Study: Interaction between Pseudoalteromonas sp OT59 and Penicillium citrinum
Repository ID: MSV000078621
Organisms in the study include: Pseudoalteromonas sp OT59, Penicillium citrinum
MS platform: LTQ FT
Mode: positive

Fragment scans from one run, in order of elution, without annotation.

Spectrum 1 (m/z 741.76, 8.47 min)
strong (>30%): 437.238 438.217 461.297 622.802 624.699 682.597 704.818
medium (5-30%): 459.274 460.289 462.384 463.408 477.791 479.490 483.432 484.512 485.202 497.199 506.895 509.300 614.535 621.183 641.334 672.649 680.814 683.695 694.967 696.411 697.303 698.417 703.758 711.574 712.482 721.946 722.676 723.476 724.527

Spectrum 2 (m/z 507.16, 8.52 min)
strong (>30%): 391.101 449.096 450.127 471.168 477.210 478.203 488.355 491.242 492.272
medium (5-30%): 265.326 272.862 380.702 386.655 388.703 389.375 390.262 432.374 435.430 438.673 447.193 448.309 451.168 451.962 456.976 462.335 463.315 464.457 466.825 470.425 475.335 476.193 479.196 489.338 490.453 493.346
weak (<5%): 445.496

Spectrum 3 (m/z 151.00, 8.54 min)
strong (>30%): 108.978 122.912 132.998
medium (5-30%): 83.006 106.988 114.986 134.910

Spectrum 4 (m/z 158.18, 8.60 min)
strong (>30%): 112.026 130.072
medium (5-30%): 70.018 102.059 115.004 115.958 130.975
weak (<5%): 83.940 140.103

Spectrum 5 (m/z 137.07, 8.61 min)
strong (>30%): 98.860 109.065 118.896
medium (5-30%): 81.071 100.990 101.917
weak (<5%): 58.901 83.975

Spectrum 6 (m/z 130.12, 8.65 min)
strong (>30%): 83.983
medium (5-30%): 74.064 88.024 101.989 112.003

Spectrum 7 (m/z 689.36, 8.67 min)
strong (>30%): 457.188 560.382 570.536 571.304 572.854 628.228 630.292 631.147 652.116 652.779 670.460 671.329
medium (5-30%): 357.171 429.166 452.463 454.980 461.397 510.666 527.263 536.377 559.469 562.119 568.343 569.058 572.224 575.460 607.288 620.536 629.160 642.965 643.764 644.491 650.377 651.279 661.366 673.430

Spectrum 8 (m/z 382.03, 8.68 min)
strong (>30%): 290.192 323.243 343.282 345.085 346.030 363.201
medium (5-30%): 151.159 171.127 178.189 203.072 250.096 254.770 264.191 268.286 284.165 289.091 299.062 307.096 309.070 313.222 315.070 321.174 324.243 325.094 331.241 335.315 336.311 337.182 338.344 344.092 349.110 350.302 353.151 364.249 365.396 367.272

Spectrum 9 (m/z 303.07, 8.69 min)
strong (>30%): 228.130 229.201 231.106 241.216 244.813 259.241 271.103 274.319 284.196 285.160
medium (5-30%): 187.160 189.185 203.156 205.180 219.061 223.029 227.158 233.276 240.144 242.896 246.181 247.212 256.276 257.122 258.213 260.225 261.189 265.082 267.176 273.274 275.155 283.194 287.133 288.349 299.153 300.275

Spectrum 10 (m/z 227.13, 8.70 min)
strong (>30%): 86.006 158.971 181.056 199.150 209.034 210.123
medium (5-30%): 136.118 142.944 153.184 163.101 171.110 182.121 183.083 191.074 195.147 212.123 218.134 219.168
weak (<5%): 67.882 119.006 134.901 215.222

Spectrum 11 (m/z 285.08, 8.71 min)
strong (>30%): 176.908 179.046 206.915 225.015 227.045 249.167 255.298 266.026 267.082 269.109
medium (5-30%): 138.956 166.129 181.149 183.114 185.782 187.999 189.064 195.044 198.218 200.044 201.064 205.004 212.131 217.046 223.060 224.103 237.043 239.143 240.978 242.235 243.045 247.140 257.235 262.177 270.115 271.129

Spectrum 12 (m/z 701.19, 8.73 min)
strong (>30%): 419.292 581.956 582.714 583.929 584.795 642.315 664.254 682.479
medium (5-30%): 350.693 444.501 466.830 523.348 524.370 527.116 528.453 539.463 568.344 569.583 580.358 618.359 620.215 626.387 639.895 640.998 643.688 644.586 651.425 654.546 656.346 657.370 662.577 665.188 668.186 669.256 670.494 671.394

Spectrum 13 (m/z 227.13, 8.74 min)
strong (>30%): 199.182 218.952
medium (5-30%): 85.879 143.063 158.955 170.996 181.113 183.019 208.995 210.127 212.108 213.047 214.012 215.206 219.753
weak (<5%): 118.988 134.950 161.054 182.073 200.231

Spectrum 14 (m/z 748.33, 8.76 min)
strong (>30%): 437.290 491.260 629.113 630.989 689.201 690.267 711.261
medium (5-30%): 341.299 390.214 463.420 492.249 509.311 511.249 513.448 515.123 537.403 560.605 591.540 619.473 622.432 627.214 630.186 631.751 632.468 649.600 673.133 675.281 679.530 687.035 688.044 703.426 704.420 715.383 716.691 729.218 730.202

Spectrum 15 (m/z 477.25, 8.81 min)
strong (>30%): 360.885 418.818 458.327 459.339 463.213
medium (5-30%): 199.076 269.121 341.206 358.989 363.098 365.215 408.447 415.281 417.083 420.056 430.453 433.250 438.312 440.206 441.085 445.339 461.098 462.255
weak (<5%): 239.066 265.187 322.320 360.221 385.202 423.035 432.287 441.912

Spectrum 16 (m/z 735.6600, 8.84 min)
strong (>30%): 676.129 677.173 706.280
medium (5-30%): 474.537 608.542 616.715 618.088 618.746 656.293 659.379 666.432 674.293 698.642 707.293 716.590 717.510
weak (<5%): 615.484 660.377 715.984

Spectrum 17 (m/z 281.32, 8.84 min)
strong (>30%): 265.016
medium (5-30%): 223.098 235.197 237.054 238.060 245.099 249.104 254.219 263.142 266.100
weak (<5%): 221.119

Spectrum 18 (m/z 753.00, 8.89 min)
strong (>30%): 631.578 632.567 633.759 634.992 636.045 636.944 684.603 692.329 693.490 694.419 715.861 716.997 733.676 734.632
medium (5-30%): 368.323 481.455 489.595 495.245 525.320 626.494 630.728 654.537 662.150 669.569 671.444 678.311 695.342 706.635 708.596 712.853 713.826 714.993 719.412 720.438 735.560 737.213

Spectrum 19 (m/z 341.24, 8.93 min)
strong (>30%): 323.246 325.009
medium (5-30%): 198.957 229.166 282.971 297.037 304.966 313.141 326.043
weak (<5%): 217.228 224.975 309.060

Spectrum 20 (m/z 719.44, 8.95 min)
strong (>30%): 461.297 462.278 600.599 602.690 660.294
medium (5-30%): 407.291 437.238 438.252 463.355 479.569 534.459 542.456 544.396 587.277 598.652 601.676 621.469 644.715 650.394 658.659 661.333 672.663 680.512 681.450 682.667 686.783 687.554 690.369 700.307 701.190 703.519
weak (<5%): 467.880 529.595 605.677 606.572 669.276

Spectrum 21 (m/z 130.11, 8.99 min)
strong (>30%): 83.982
medium (5-30%): 74.091 102.065 104.087 111.986

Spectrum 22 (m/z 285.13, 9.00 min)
strong (>30%): 227.104 249.015 255.885 257.057 267.142 269.149
medium (5-30%): 110.096 131.927 165.932 177.020 179.044 181.025 188.955 200.203 200.942 211.848 214.230 215.160 217.003 222.889 225.139 239.120 240.121 241.163 244.987 265.115 268.149 270.166 272.151
weak (<5%): 159.082 162.961 194.987 229.254 258.130

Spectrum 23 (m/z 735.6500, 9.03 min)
strong (>30%): 659.344 676.212 706.356 707.399
medium (5-30%): 456.477 474.388 478.353 606.584 608.663 614.516 615.478 616.581 618.191 618.941 656.298 657.308 660.282 666.429 674.244 675.436 677.162 690.373 698.443 716.283 717.201
weak (<5%): 560.253 649.352 678.385 688.238 699.260

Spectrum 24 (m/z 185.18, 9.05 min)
strong (>30%): 157.033 158.036 163.944
medium (5-30%): 105.055 129.038 155.052 166.872 172.863 176.132

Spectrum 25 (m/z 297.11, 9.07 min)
strong (>30%): 236.953 239.046 240.040 251.166 253.060 260.960 265.175 268.808 279.052
medium (5-30%): 100.042 165.084 180.992 192.849 199.061 201.141 207.002 208.858 212.975 223.119 223.913 224.997 227.022 238.108 241.209 256.064 256.793 259.148 261.777 266.138 267.166 271.152 280.216 282.140 282.959 283.827 287.693

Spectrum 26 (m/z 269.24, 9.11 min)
strong (>30%): 136.085 137.077 200.858 208.931 241.103 251.068 252.834 254.041
medium (5-30%): 173.041 186.119 205.134 210.892 212.065 213.100 223.179 225.045 226.001 227.238 233.249 237.054 239.126 241.887 247.112 254.900 262.282
weak (<5%): 156.116 179.015 185.234 188.882 242.952 261.213

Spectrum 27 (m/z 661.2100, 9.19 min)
strong (>30%): 544.740 602.657
medium (5-30%): 540.782 542.662 543.982 600.531 601.213 603.488 617.368 623.284 624.277 625.040 642.203 643.358
weak (<5%): 428.969 472.323 652.268

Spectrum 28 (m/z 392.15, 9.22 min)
strong (>30%): 355.275 373.192
medium (5-30%): 178.158 278.035 297.265 303.172 317.263 323.332 331.249 332.140 333.295 334.215 335.134 347.159 350.093 353.147 354.176 356.361 358.150 359.214 361.337 363.217 364.336 374.227 375.148
weak (<5%): 195.197 217.141 280.145 293.184 348.161 349.221

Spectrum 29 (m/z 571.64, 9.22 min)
strong (>30%): 455.043 511.436 513.110 527.361
medium (5-30%): 335.268 385.314 452.760 453.422 502.844 510.777 512.429 514.122 521.472 533.255 534.469 535.148 540.293 543.325 553.121 554.219
weak (<5%): 340.227 411.007 442.480 454.307 503.598 528.534 532.554 542.450

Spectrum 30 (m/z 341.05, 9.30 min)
strong (>30%): 323.276 324.989
medium (5-30%): 198.994 217.117 229.109 283.040 295.126 297.206 302.939 304.975 308.801 311.870 313.073
weak (<5%): 224.851 277.223 296.126 304.265
